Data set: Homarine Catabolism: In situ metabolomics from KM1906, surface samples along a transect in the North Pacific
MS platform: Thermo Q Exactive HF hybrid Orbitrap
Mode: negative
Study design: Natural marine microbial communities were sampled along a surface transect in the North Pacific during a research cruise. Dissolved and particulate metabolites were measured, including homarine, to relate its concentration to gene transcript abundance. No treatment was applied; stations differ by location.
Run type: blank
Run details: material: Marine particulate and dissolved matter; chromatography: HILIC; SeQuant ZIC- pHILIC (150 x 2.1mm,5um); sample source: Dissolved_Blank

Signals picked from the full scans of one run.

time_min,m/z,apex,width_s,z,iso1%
18.45,121.051,3.5e5,21,-,-
18.47,109.040,1.5e6,18,1,5
18.47,68.013,6.4e5,8,-,-
18.47,92.024,5.8e5,12,-,-
18.47,82.029,4.5e5,15,-,-
18.47,134.035,4.0e5,9,-,-
18.47,122.035,4.0e5,11,-,-
18.50,80.964,5.5e5,104,-,-
18.53,61.987,1.4e6,11,-,-
18.53,109.040,1.0e6,5,-,-
18.54,76.969,7.1e5,229,-,-
18.70,61.987,1.3e6,4,-,-
18.72,109.040,1.1e6,17,-,-
18.84,61.987,1.2e6,8,-,-
18.89,107.036,5.0e5,6,-,-
18.95,61.987,1.3e6,14,-,-
18.97,61.017,4.1e5,6,-,-
18.97,211.912,3.5e5,12,-,-
18.98,136.051,6.5e5,5,-,-
18.98,65.013,4.6e5,5,-,-
19.00,106.040,4.9e6,27,-,-
19.00,109.040,1.7e6,11,-,-
19.00,107.035,1.5e6,9,-,-
19.00,83.024,1.4e6,11,-,-
19.00,91.029,9.4e5,11,-,-
19.00,145.051,8.1e5,6,1,7
19.00,163.062,5.6e5,5,-,-
19.00,122.035,5.4e5,5,-,-
19.00,105.045,4.0e5,18,-,-
19.00,131.035,3.8e5,16,-,-
19.00,130.040,3.5e5,11,-,-
19.00,107.024,3.5e5,6,-,-
19.00,123.055,3.2e5,6,-,-
19.00,175.062,3.2e5,11,-,-
19.00,118.040,3.2e5,14,-,-
19.07,82.029,3.4e5,5,-,-
19.14,61.017,6.6e5,24,-,-
19.18,61.987,1.4e6,7,-,-
19.18,101.060,3.6e5,185,-,-
19.25,68.013,6.1e5,4,-,-
19.25,65.013,4.7e5,4,-,-
19.25,82.029,3.4e5,5,-,-
19.32,61.017,5.4e5,12,-,-
19.34,211.912,3.4e5,7,-,-
19.35,61.017,7.0e5,11,-,-
19.39,61.001,3.7e5,24,-,-
19.40,122.035,4.1e5,3,-,-
19.45,115.075,6.5e5,145,-,-
19.46,73.028,4.3e5,313,-,-
19.49,148.051,6.2e5,8,-,-
19.49,122.035,4.3e5,4,-,-
19.49,118.040,3.3e5,18,-,-
19.49,175.062,3.3e5,22,-,-
19.51,131.035,4.1e5,6,-,-
19.51,121.028,3.9e5,224,-,-
19.53,87.044,5.0e5,275,-,-
19.56,61.996,8.2e5,36,-,-
19.59,61.017,3.9e5,15,-,-
19.63,122.035,3.5e5,13,-,-
19.74,61.001,3.3e5,28,-,-
19.76,61.987,1.3e6,6,-,-
19.83,61.987,1.2e6,7,-,-
19.87,91.021,4.4e5,620,-,-
19.99,91.029,7.6e5,36,-,-
19.99,122.035,3.4e5,11,-,-
20.01,61.987,1.3e6,7,-,-
20.01,61.001,3.7e5,29,-,-
20.02,115.075,5.8e5,23,-,-
20.02,100.984,4.8e5,134,-,-
20.22,122.035,3.7e5,7,-,-
20.24,109.040,1.4e6,36,-,-
20.24,83.024,1.3e6,5,-,-
20.24,68.013,7.6e5,6,-,-
20.24,145.051,5.7e5,9,-,-
20.24,136.051,5.3e5,9,-,-
20.24,65.013,4.9e5,6,-,-
20.24,148.051,4.7e5,10,-,-
20.24,134.035,3.7e5,10,-,-
20.25,131.035,3.2e5,10,-,-
20.27,61.987,1.3e6,19,-,-
20.27,107.036,8.2e5,6,1,7
20.30,61.017,6.1e5,7,-,-
20.43,107.035,1.1e6,28,-,-
20.43,132.056,8.7e5,25,-,-
20.47,80.964,4.9e5,85,-,-
20.52,211.912,3.6e5,7,-,-
20.53,61.987,1.2e6,10,-,-
20.53,61.017,6.1e5,7,-,-
20.58,132.056,7.1e5,7,-,-
20.64,115.075,6.0e5,24,-,-
20.66,109.040,1.3e6,8,-,-
20.66,122.035,4.6e5,6,-,-
20.75,68.013,6.7e5,22,-,-
20.75,65.013,5.5e5,14,-,-
20.77,61.987,1.4e6,20,-,-
20.77,95.979,4.9e5,130,-,-
20.77,122.035,4.4e5,6,-,-
20.84,61.017,6.3e5,13,-,-
20.91,109.040,1.5e6,27,-,-
20.91,107.035,1.3e6,5,-,-
